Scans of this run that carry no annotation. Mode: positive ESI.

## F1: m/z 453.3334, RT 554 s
DOMINANT (above 33% of base peak)	453.3320,187.0351
INTERMEDIATE (8-33%)	98.9859
MINOR (below 8%)	207.0540,333.2040,381.2541,407.2051,315.9712,124.0915,111.0453,394.1170,415.1014,450.7477,211.0872,227.9968,393.2006,450.3991,197.1281,227.1758,298.9743,134.0957,197.0618,284.8091,191.1633

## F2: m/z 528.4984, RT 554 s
DOMINANT (above 33% of base peak)	510.4930,528.5032,256.2668
INTERMEDIATE (8-33%)	101.0697,511.5053,257.2655,238.2552,525.2875,525.8496,526.4528,256.2365,364.3155,526.4234,511.4647,190.9006,272.2587,525.3989,503.3211,525.3641,491.0511,299.2640,467.3534,510.3498
MINOR (below 8%)	82.0739,254.2492,89.0609,141.1191,97.0991

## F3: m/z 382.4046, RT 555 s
DOMINANT (above 33% of base peak)	382.4073
INTERMEDIATE (8-33%)	312.3207,196.1097,365.3302,87.0454,115.0789
MINOR (below 8%)	127.0721,127.1525,149.1336,177.1609,134.0975,338.3363,297.0974,287.2671,181.0803,242.0045

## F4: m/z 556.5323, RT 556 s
DOMINANT (above 33% of base peak)	556.5344,124.0856,264.2697,538.5172
INTERMEDIATE (8-33%)	270.2870,539.5212,554.4504,126.0692,99.0788,554.4237,554.5081,253.2161,553.8586,252.2720,536.5047,553.3477,520.5103,535.5098,96.8856,286.2858,319.2716,521.5116,125.0808,179.0862,291.2260,321.2587,126.1034,133.0998

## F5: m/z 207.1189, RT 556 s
DOMINANT (above 33% of base peak)	165.1120,148.0865,166.0985
INTERMEDIATE (8-33%)	150.0683,126.0495,149.0761,83.0595,147.1131,151.0748,107.0647,125.0686,167.0186,176.0825,112.0872,168.8098,190.0975
MINOR (below 8%)	82.0732

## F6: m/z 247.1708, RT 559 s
DOMINANT (above 33% of base peak)	124.0883
INTERMEDIATE (8-33%)	125.0874,203.0556,136.0843
MINOR (below 8%)	175.0897,80.9463,101.0191,201.1102,207.1169

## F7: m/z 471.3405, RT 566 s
DOMINANT (above 33% of base peak)	104.9912,411.3247,469.4211,469.1985,469.1556,410.2401
INTERMEDIATE (8-33%)	292.2238,118.9880,310.2150,232.2120,292.2608,428.4048,205.1589,275.1992,284.8091

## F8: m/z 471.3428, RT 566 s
DOMINANT (above 33% of base peak)	471.3395
INTERMEDIATE (8-33%)	104.9908
MINOR (below 8%)	468.5128,139.1161,133.1010,349.8193,409.3300,469.2402,260.2471,262.0906,423.3155,257.1938,348.2293,291.2172,436.3356,258.2623,332.2563

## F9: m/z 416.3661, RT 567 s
DOMINANT (above 33% of base peak)	416.3690,151.0759
INTERMEDIATE (8-33%)	177.0899,191.1061,205.1247
MINOR (below 8%)	414.2967,165.0971,137.1020,137.0568,190.0998,247.1756,270.9659,215.1378,414.3425,357.2852,414.4404,169.1219,347.1171,152.0781,85.1023,399.1993,291.2290,387.3216,334.0502,371.2479,150.0676,311.1850,299.2759

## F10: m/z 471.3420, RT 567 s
DOMINANT (above 33% of base peak)	471.3386
INTERMEDIATE (8-33%)	104.9914
MINOR (below 8%)	469.3134,411.3164,208.1306,254.1275,289.1561,417.2630,428.3884,429.2838,123.1202,469.4159,409.1741,139.0436,173.0965,175.1326,340.2781,469.2262,411.2696,468.4264,409.2752,380.2887,207.1163

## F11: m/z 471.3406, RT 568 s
DOMINANT (above 33% of base peak)	471.3383
INTERMEDIATE (8-33%)	104.9911
MINOR (below 8%)	411.3071,468.2879,261.1310,143.0809,468.5424,98.9834,412.3206,469.3097,101.0730,468.9903,287.1032,427.4001,457.3214,121.1034,412.3731,394.3007,410.2357,80.9485,426.3049,428.3858

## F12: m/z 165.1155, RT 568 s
DOMINANT (above 33% of base peak)	124.0871,165.1142
INTERMEDIATE (8-33%)	148.0872,83.0565
MINOR (below 8%)	125.0718,84.0423,123.0774

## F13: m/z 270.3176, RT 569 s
DOMINANT (above 33% of base peak)	270.3155
INTERMEDIATE (8-33%)	230.1378
MINOR (below 8%)	85.1006,186.1009,253.1656,148.0942,189.1092,201.0677,213.1102,268.2672,85.0639

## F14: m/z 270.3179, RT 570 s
DOMINANT (above 33% of base peak)	270.3165
INTERMEDIATE (8-33%)	85.0998
MINOR (below 8%)	230.1422,113.1398,156.1760,97.0990,154.0653,231.1249,175.0736,229.1053,230.0726

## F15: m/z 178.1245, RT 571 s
DOMINANT (above 33% of base peak)	178.1240
INTERMEDIATE (8-33%)	119.0506,91.0527,137.1026,136.0911
MINOR (below 8%)	133.0455,137.0814,119.0253

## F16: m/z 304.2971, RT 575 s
DOMINANT (above 33% of base peak)	212.2346,91.0525,147.1241,190.0214,259.0115,261.1350,287.1583,222.1983,227.1212,237.0990

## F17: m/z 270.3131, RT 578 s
DOMINANT (above 33% of base peak)	270.3155
MINOR (below 8%)	101.0725,135.0129,252.1462,202.1286,176.1445,188.0965,192.0890,148.0852,152.0051,185.0921,193.1980,230.1430,132.0781

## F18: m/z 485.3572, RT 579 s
DOMINANT (above 33% of base peak)	485.3556,265.2518
INTERMEDIATE (8-33%)	266.2573,201.1884,183.1761,95.0834,123.0376,482.5601,133.0226,482.4114,381.1732,118.0875,283.2563,404.9713,168.0386,85.1028,482.4508,143.1039,468.4244,194.1137,247.0020
MINOR (below 8%)	283.1683,465.4275,171.1300,482.5292,104.9901,139.0740,248.9887

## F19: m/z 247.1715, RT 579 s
DOMINANT (above 33% of base peak)	124.0861
INTERMEDIATE (8-33%)	125.0859,247.1694,148.0848
MINOR (below 8%)	165.1154,83.0615,150.0876,219.1385,102.0923,149.0873,207.0884,206.1369

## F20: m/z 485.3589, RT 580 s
DOMINANT (above 33% of base peak)	485.3592
INTERMEDIATE (8-33%)	119.0087,104.9914,265.2562,483.2867
MINOR (below 8%)	151.1424,208.1100,247.2384,266.2526,201.1829,213.1844,129.0885,483.3378,411.3083,137.1104,264.3049,183.1735,466.3384,327.9816,111.1132,133.0211,318.9565,153.1292,177.1162,185.1629,483.4117,283.2682,347.1940

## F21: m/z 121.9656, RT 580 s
DOMINANT (above 33% of base peak)	121.9646,109.0763,95.0596,106.0678

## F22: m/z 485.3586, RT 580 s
DOMINANT (above 33% of base peak)	485.3576
INTERMEDIATE (8-33%)	119.0074
MINOR (below 8%)	265.2479,90.9733,482.4447,483.4633,183.1690,129.0909,283.2644,149.1416,294.1474,399.0217,175.1078,196.1374,353.3060,104.9916,181.1557,201.1874,219.0674,442.1290,266.2568,273.2462,330.1650,148.0464,412.3233,438.4113,440.4005,347.2730

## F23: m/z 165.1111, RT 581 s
DOMINANT (above 33% of base peak)	124.0881,165.1140
INTERMEDIATE (8-33%)	148.0854
MINOR (below 8%)	125.0612,125.0847,82.0655,124.0491,123.1173,149.0883,85.0458,120.0802

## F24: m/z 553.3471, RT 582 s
DOMINANT (above 33% of base peak)	485.3562,553.3460,486.3631
INTERMEDIATE (8-33%)	550.6342,551.3564,550.4630,425.3446,515.2640,486.4363,353.7089,95.0215,389.0666,551.5000,223.0614,551.4490,381.3319,549.3382
MINOR (below 8%)	218.2008,433.2752,145.1055,487.3739,550.9798,133.0833,189.1658,191.0794,488.7389,491.4848,135.0762

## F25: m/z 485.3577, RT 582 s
DOMINANT (above 33% of base peak)	485.3574
INTERMEDIATE (8-33%)	104.9918
MINOR (below 8%)	483.3977,283.1588,233.1949,150.9333,239.1551,482.4167,414.9535,447.7430,385.1840,465.2430,245.9591,429.1655,129.9655,175.1522,216.9242,315.3023,90.9753,106.9986,346.9720,426.3377,367.2310,277.0345,348.9864,371.2148,414.1393,311.1712

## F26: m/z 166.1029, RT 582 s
DOMINANT (above 33% of base peak)	124.0859
MINOR (below 8%)	125.0691,125.0856,84.0413,150.0691,148.0870

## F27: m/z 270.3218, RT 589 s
DOMINANT (above 33% of base peak)	230.1404,231.1314,85.1003,135.0092,226.2538,214.0994,225.1077,82.9425,189.0521,113.1331
INTERMEDIATE (8-33%)	110.1027,242.1163,255.1332

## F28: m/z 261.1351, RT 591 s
DOMINANT (above 33% of base peak)	261.1322
INTERMEDIATE (8-33%)	90.9763,126.0260
MINOR (below 8%)	124.0458,158.0606,189.0968,217.1311,148.0927,198.1845

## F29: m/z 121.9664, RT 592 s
DOMINANT (above 33% of base peak)	121.9667
INTERMEDIATE (8-33%)	122.0742,122.0976,121.0807

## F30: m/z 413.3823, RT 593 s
DOMINANT (above 33% of base peak)	413.3809
INTERMEDIATE (8-33%)	351.3340,97.0645,190.0161,153.0496
MINOR (below 8%)	177.0976,111.1169,109.0668,243.1237,149.1315,242.2867,410.4771,317.1216,158.9665,411.0563,344.3344,365.2715,323.1807,328.0207,353.2396,395.3683,411.1916,351.1819,148.0043,191.1415,411.2395,411.1595

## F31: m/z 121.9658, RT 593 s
DOMINANT (above 33% of base peak)	121.9695
INTERMEDIATE (8-33%)	106.0629

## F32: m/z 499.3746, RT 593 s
DOMINANT (above 33% of base peak)	499.3715
INTERMEDIATE (8-33%)	147.0422,226.9525,326.8669,135.0334,300.8236,497.3159
MINOR (below 8%)	399.2419,432.0123,443.2205,283.1612,452.2335,496.8314,98.9848,151.0369,496.3184,133.0865,157.0235,403.7980,133.0230,162.9956,458.3452,496.4868,437.2260,476.9698,411.3043,497.5069,412.3222

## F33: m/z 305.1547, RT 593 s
DOMINANT (above 33% of base peak)	212.2369,91.0563,303.1440,167.0682
INTERMEDIATE (8-33%)	103.9991,213.2463,185.1211,165.1081,168.0382,147.0035,80.9463,258.0027,303.0841

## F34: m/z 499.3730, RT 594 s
DOMINANT (above 33% of base peak)	499.3716,133.0236
INTERMEDIATE (8-33%)	497.2397,222.1519
MINOR (below 8%)	80.0395,496.5716,87.0426,224.1291,261.1782,496.4108,88.0486,496.5092,158.9641,227.9531,180.1497,289.1477,175.1452,497.4163,233.0209,288.9643,416.9575,496.1212,455.3389,147.0121,334.9750,353.7982,441.2931,497.5682

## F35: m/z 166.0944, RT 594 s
DOMINANT (above 33% of base peak)	166.0975,124.0869
MINOR (below 8%)	125.0730,126.0537,127.0873,84.0445,126.1462,150.0706,83.0581,137.1091,125.1083

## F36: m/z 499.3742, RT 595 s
DOMINANT (above 33% of base peak)	499.3749
INTERMEDIATE (8-33%)	133.0237,497.3309,457.3470,497.4159,496.4155,411.3175,497.2845
MINOR (below 8%)	107.0834,134.0263,457.2781,493.4565,479.2911,496.5675,226.0775,233.0271,257.1005,382.3005,496.2571,497.2297

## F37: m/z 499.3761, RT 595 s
DOMINANT (above 33% of base peak)	499.3749
INTERMEDIATE (8-33%)	133.0240,457.3470,497.2714
MINOR (below 8%)	496.8383,496.4168,163.9785,425.3491,226.9545,317.1752,275.0686,373.2040,458.3476,496.5685,109.1001,105.0727,158.9625,477.9133,273.0612,305.2462,439.3661,484.3564,159.9597,175.1491,497.2214,216.9211,294.9742,87.0436

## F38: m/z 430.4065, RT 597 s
DOMINANT (above 33% of base peak)	430.4052
INTERMEDIATE (8-33%)	166.0925,85.0937,428.2502,156.9864,176.1101,165.0989,205.0402,207.2104,323.1690,326.2570,163.1464,229.1580,135.1191,211.1770,411.3644,90.9793,217.1893,226.9444
MINOR (below 8%)	111.1180,397.3908,216.9265,293.1763,161.0970,80.9464,149.0614,163.1025,201.1285

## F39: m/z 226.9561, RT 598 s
DOMINANT (above 33% of base peak)	90.9762
INTERMEDIATE (8-33%)	158.9645,184.2029,139.1314,185.1090
MINOR (below 8%)	97.1016,184.1857

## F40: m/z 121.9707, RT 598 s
DOMINANT (above 33% of base peak)	95.0589,107.0590

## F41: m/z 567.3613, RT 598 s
DOMINANT (above 33% of base peak)	499.3690,500.3743
INTERMEDIATE (8-33%)	567.3636,264.2680,501.3802,265.2763,499.2563,133.0853,548.5217,565.5776
MINOR (below 8%)	252.2717,161.0974,161.0160,264.1789,102.0567,233.0362,565.2905,82.0658,114.1252,486.3711,546.5421,285.3160,525.4190,564.4718,285.8210,513.2369,181.9528,443.9865

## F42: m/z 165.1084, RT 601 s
DOMINANT (above 33% of base peak)	124.0874
INTERMEDIATE (8-33%)	148.0874,125.0726
MINOR (below 8%)	83.0659,147.0830,107.0642,84.0455

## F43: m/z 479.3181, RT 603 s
DOMINANT (above 33% of base peak)	479.3248
INTERMEDIATE (8-33%)	98.9810,477.4291
MINOR (below 8%)	359.2162,311.1414,264.9809,341.9657,203.0667,355.1169,369.3368,422.4283,140.0674,162.1321,213.0056,456.9879,190.0216,88.0359,99.1196,312.1401,282.1193,373.3485,448.4585,477.2664,194.1222,381.3311,410.1252,411.1737,476.1522

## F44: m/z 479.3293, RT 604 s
DOMINANT (above 33% of base peak)	479.3265
INTERMEDIATE (8-33%)	476.4220,98.9833,477.4342,271.0511,344.9951,279.9893
MINOR (below 8%)	124.1174,242.2019,394.1178,473.7209,311.1288,452.6532,255.2380,165.0103,168.0375,265.0819,267.1729,415.0534,309.1996,315.1943,342.7711,437.9769,459.2918,144.9503,242.2869,423.2028,476.9928

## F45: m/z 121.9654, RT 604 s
DOMINANT (above 33% of base peak)	121.9649
INTERMEDIATE (8-33%)	82.0673

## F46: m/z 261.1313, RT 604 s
DOMINANT (above 33% of base peak)	261.1301
INTERMEDIATE (8-33%)	90.9759
MINOR (below 8%)	189.1187,177.1382,219.1219,108.9876,178.1128,132.0756,177.1161,193.0716,179.1064,196.1322

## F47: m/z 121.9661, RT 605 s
DOMINANT (above 33% of base peak)	122.0976,121.9645
INTERMEDIATE (8-33%)	121.0292,121.0758,122.0737

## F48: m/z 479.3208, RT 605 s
DOMINANT (above 33% of base peak)	479.3237
INTERMEDIATE (8-33%)	311.1283,98.9803,360.7499,226.9490
MINOR (below 8%)	163.1344,430.9837,218.9174,140.9687,477.0359,152.0087,83.0791,237.0941,278.9183,175.0312,255.0314,476.3819,229.0550,476.5813,294.9398,476.4347,415.0297,264.0936,416.3941,124.9392,350.9989,445.4200,162.9920

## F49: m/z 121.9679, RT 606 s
DOMINANT (above 33% of base peak)	121.9641
INTERMEDIATE (8-33%)	96.0802,107.0578

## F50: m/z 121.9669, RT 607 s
DOMINANT (above 33% of base peak)	121.9652
INTERMEDIATE (8-33%)	107.0592,103.9576
MINOR (below 8%)	118.9402,92.9320,105.0650

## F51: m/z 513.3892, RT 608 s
DOMINANT (above 33% of base peak)	513.3914
INTERMEDIATE (8-33%)	147.0401,85.0274,195.9685,234.0298,352.8408,511.3836,175.0215,311.0056,142.0867,457.2238,233.0253,300.9901,362.0051,345.1441,469.3487,165.0906,430.9154,470.0499,313.0080,319.1821,446.2346
MINOR (below 8%)	229.2113,451.2703,345.1734,369.2218,394.1900,396.1652

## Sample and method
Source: Homo sapiens
Mass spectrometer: maXis
Study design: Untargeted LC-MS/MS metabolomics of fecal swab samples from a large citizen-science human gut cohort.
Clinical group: healthy
Extract: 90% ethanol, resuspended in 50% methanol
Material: feces
Title: AmericanGut3K dataset
